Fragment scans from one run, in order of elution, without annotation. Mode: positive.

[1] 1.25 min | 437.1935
437.1950 (100)
55.0540 (18)
303.1205 (12)
155.0854 (12)
315.0572 (11)
269.1934 (11)
57.0689 (11)
82.0139 (11)
203.1420 (11)
129.0896 (11)
147.0118 (10)
292.9140 (10)
189.0363 (10)
305.0625 (10)

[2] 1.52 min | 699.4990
310.2747 (100)
292.2635 (49)
311.2775 (28)
293.2663 (14)
257.2258 (7)
60.0444 (5)
86.0600 (5)
275.2373 (5)
312.2804 (4)
274.2523 (3)
81.0698 (3)
179.1789 (2)

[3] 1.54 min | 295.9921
223.9528 (100)
221.9548 (77)
251.9472 (33)
249.9489 (25)
222.9576 (18)
224.9554 (10)
271.8701 (7)
269.9577 (6)
250.9534 (4)
295.9902 (4)
267.9601 (3)
195.9557 (3)
241.9637 (2)
252.9503 (2)

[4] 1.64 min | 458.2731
320.2368 (100)
376.2996 (68)
458.2736 (62)
377.3022 (39)
321.2408 (33)
334.2520 (19)
264.1748 (15)
348.2653 (14)
277.1804 (13)
263.1652 (11)
319.2254 (7)
335.2584 (6)
308.2347 (6)
234.1249 (6)

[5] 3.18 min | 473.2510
89.0590 (100)
86.0598 (100)
263.1603 (98)
60.0432 (94)
97.0999 (94)
188.9982 (94)
125.0967 (94)
291.9864 (92)
210.1350 (89)
70.0270 (87)
95.0476 (84)
87.0427 (82)
103.0371 (81)
84.0442 (79)

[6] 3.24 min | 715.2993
259.0712 (100)
277.0804 (19)
260.0739 (18)
261.0791 (8)
199.0493 (7)
357.0464 (7)
184.0739 (6)
241.0618 (6)
131.0855 (5)
119.0857 (5)
105.0697 (5)
431.0867 (4)
97.0648 (4)
123.0415 (4)

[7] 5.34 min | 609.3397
88.0366 (100)
281.0210 (90)
245.0532 (88)
71.0864 (81)
81.0346 (80)
72.0440 (77)
79.0550 (74)
260.0775 (72)
83.0111 (71)
320.0437 (66)
207.0967 (66)
253.0265 (65)
81.0709 (59)
519.2275 (52)

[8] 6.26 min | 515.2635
515.2620 (100)
142.9377 (82)
395.3123 (14)
435.3071 (14)
411.3067 (10)
144.9343 (8)
436.3057 (8)
396.3152 (7)
57.0689 (7)
131.0080 (6)
107.0073 (5)
295.9935 (4)
181.9394 (4)
412.3100 (4)

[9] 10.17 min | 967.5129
262.8875 (100)
615.1992 (59)
967.5082 (23)
283.1739 (12)
616.1971 (12)
164.9225 (11)
689.5182 (11)
318.1901 (9)
264.8940 (9)
617.1976 (8)
371.3155 (7)
952.7825 (7)
270.1901 (7)
803.5259 (6)

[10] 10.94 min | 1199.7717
1199.7725 (100)
1137.6272 (1)

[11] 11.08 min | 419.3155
149.0235 (100)
57.0703 (87)
85.1002 (56)
71.0851 (37)

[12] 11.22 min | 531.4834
531.4828 (100)
142.9393 (10)
467.2069 (9)
516.4677 (8)
361.2354 (3)

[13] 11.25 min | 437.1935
437.1909 (100)
437.1013 (18)
437.5726 (7)
437.3979 (2)

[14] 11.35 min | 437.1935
437.1916 (100)
195.1229 (4)

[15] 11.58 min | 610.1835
355.0690 (100)
221.0839 (28)
356.0699 (27)
281.0504 (24)
357.0663 (22)
73.0461 (14)
223.0813 (9)
222.0864 (8)
415.0380 (8)
358.0674 (8)
372.0972 (7)
223.0618 (6)
268.0016 (6)
400.9800 (6)

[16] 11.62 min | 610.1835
356.0698 (100)
355.0690 (92)
357.0672 (79)
221.0841 (76)
281.0533 (60)
579.1200 (34)
147.0662 (30)
610.1799 (29)
73.0464 (24)
283.0540 (23)
149.0444 (21)
400.9793 (15)
416.0351 (14)
328.2593 (12)

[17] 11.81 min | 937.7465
937.7479 (100)
129.1020 (13)
357.2747 (5)
891.6943 (1)

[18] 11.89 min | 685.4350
685.4349 (100)
685.5776 (2)
685.6405 (1)

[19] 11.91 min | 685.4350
685.4366 (100)
535.3542 (3)

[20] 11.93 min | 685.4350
685.4344 (100)
671.5947 (4)

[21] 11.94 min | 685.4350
685.4338 (100)
682.5226 (1)

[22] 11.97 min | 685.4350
685.4361 (100)
69.0432 (6)

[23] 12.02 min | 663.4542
439.1999 (100)
495.2651 (87)
496.2689 (70)
57.0690 (36)
440.2063 (29)
327.0768 (20)
552.3250 (17)
251.0460 (17)
383.1408 (17)
87.0421 (11)
551.3288 (10)
109.0985 (7)
363.1656 (7)
497.2682 (6)

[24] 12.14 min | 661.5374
495.2655 (100)
661.5431 (81)
439.1977 (68)
496.2685 (62)
312.3018 (34)
322.2435 (30)
383.1403 (29)
123.1147 (23)
184.0721 (22)
551.3247 (21)
319.0427 (18)
235.1691 (17)
118.0962 (15)
144.9350 (12)

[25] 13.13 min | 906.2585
341.0188 (100)
355.0707 (73)
221.0834 (59)
73.0462 (38)
281.0504 (34)
147.0642 (34)
356.0732 (31)
429.0879 (25)
343.0154 (23)
430.0891 (22)
208.0327 (19)
222.0836 (18)
342.0196 (17)
266.9972 (16)

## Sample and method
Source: Tunicata
Acquired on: 6545 Q-TOF LC/MS
Preparation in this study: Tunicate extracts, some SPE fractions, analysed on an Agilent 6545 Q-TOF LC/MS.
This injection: method: Agilent 6545 Q-TOF LC/MS; material: tunicate
Dataset: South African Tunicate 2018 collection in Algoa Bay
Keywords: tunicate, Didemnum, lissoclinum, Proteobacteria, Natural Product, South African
